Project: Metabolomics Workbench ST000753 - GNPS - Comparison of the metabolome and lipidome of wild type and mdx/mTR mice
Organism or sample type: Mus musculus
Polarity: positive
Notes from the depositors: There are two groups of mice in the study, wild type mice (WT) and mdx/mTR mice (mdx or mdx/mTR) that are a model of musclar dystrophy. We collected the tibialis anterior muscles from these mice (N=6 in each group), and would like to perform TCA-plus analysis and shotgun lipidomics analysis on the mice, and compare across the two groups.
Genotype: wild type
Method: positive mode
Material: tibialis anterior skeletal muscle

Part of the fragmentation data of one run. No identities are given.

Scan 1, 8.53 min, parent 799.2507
59.063 -> 60
149.024 -> 15
184.072 -> 15
280.170 -> 6
391.285 -> 34
392.287 -> 32
392.313 -> 6
687.487 -> 5
737.492 -> 5
739.577 -> 12
740.587 -> 16
755.489 -> 7
756.524 -> 5
781.692 -> 5
782.522 -> 5
799.245 -> 999

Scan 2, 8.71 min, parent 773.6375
59.064 -> 22
111.089 -> 22
111.100 -> 5
184.071 -> 37
413.270 -> 27
600.490 -> 20
601.503 -> 12
730.473 -> 13
755.691 -> 9
756.588 -> 9
756.627 -> 18
773.634 -> 999

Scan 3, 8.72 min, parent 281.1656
121.028 -> 36
122.031 -> 37
149.023 -> 622
150.026 -> 834
151.028 -> 999
205.084 -> 58
206.086 -> 117
207.091 -> 189
281.166 -> 285

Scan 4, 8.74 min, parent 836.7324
184.071 -> 389
185.076 -> 36
519.445 -> 52
521.456 -> 189
545.457 -> 121
547.469 -> 999
549.491 -> 90
565.471 -> 46
573.489 -> 254
575.504 -> 123
651.529 -> 948
653.604 -> 43
777.598 -> 44
801.699 -> 514
819.711 -> 267
833.950 -> 32
836.733 -> 893

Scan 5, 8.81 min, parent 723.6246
59.062 -> 116
495.265 -> 35
551.328 -> 57
607.392 -> 89
663.453 -> 427
664.456 -> 14
706.502 -> 123
723.623 -> 999

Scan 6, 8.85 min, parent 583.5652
71.093 -> 40
139.147 -> 37
165.130 -> 30
309.331 -> 55
313.273 -> 581
327.242 -> 42
565.559 -> 999
566.529 -> 93
566.562 -> 284
566.588 -> 102
583.560 -> 590

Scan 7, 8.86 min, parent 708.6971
59.063 -> 131
263.238 -> 44
409.332 -> 999
411.348 -> 522
435.348 -> 712
437.361 -> 133
575.504 -> 874
603.536 -> 572
632.637 -> 51
691.587 -> 55

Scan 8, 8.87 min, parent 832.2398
147.064 -> 7
184.073 -> 54
207.035 -> 8
221.083 -> 38
267.004 -> 14
281.051 -> 69
295.104 -> 8
341.018 -> 28
355.071 -> 207
369.119 -> 6
400.988 -> 9
415.038 -> 24
429.091 -> 37
503.108 -> 40
577.127 -> 20
649.525 -> 8
689.653 -> 8
690.644 -> 42
691.652 -> 96
815.216 -> 12
832.242 -> 999

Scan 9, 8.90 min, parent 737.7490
59.062 -> 7
88.112 -> 195
264.271 -> 24
432.286 -> 10
436.350 -> 9
437.358 -> 15
438.364 -> 20
439.372 -> 16
579.532 -> 18
602.526 -> 6
603.521 -> 8
604.530 -> 22
632.638 -> 156
650.647 -> 56
684.564 -> 10
702.572 -> 25
720.521 -> 16
720.574 -> 8
720.703 -> 9
735.393 -> 6
737.748 -> 999

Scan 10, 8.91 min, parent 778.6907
88.112 -> 133
184.071 -> 98
221.048 -> 133
237.043 -> 45
387.292 -> 45
461.291 -> 57
473.331 -> 215
549.481 -> 71
575.504 -> 257
637.520 -> 42
637.547 -> 30
725.604 -> 84
743.624 -> 999
760.648 -> 34
761.635 -> 135
776.191 -> 33

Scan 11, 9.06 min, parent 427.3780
59.061 -> 44
105.033 -> 138
139.117 -> 45
185.116 -> 671
297.240 -> 233
315.241 -> 34
324.333 -> 104
383.181 -> 113
427.383 -> 999

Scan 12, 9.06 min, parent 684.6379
383.318 -> 36
411.346 -> 557
439.378 -> 676
467.410 -> 999
495.442 -> 250
523.471 -> 131
551.502 -> 209
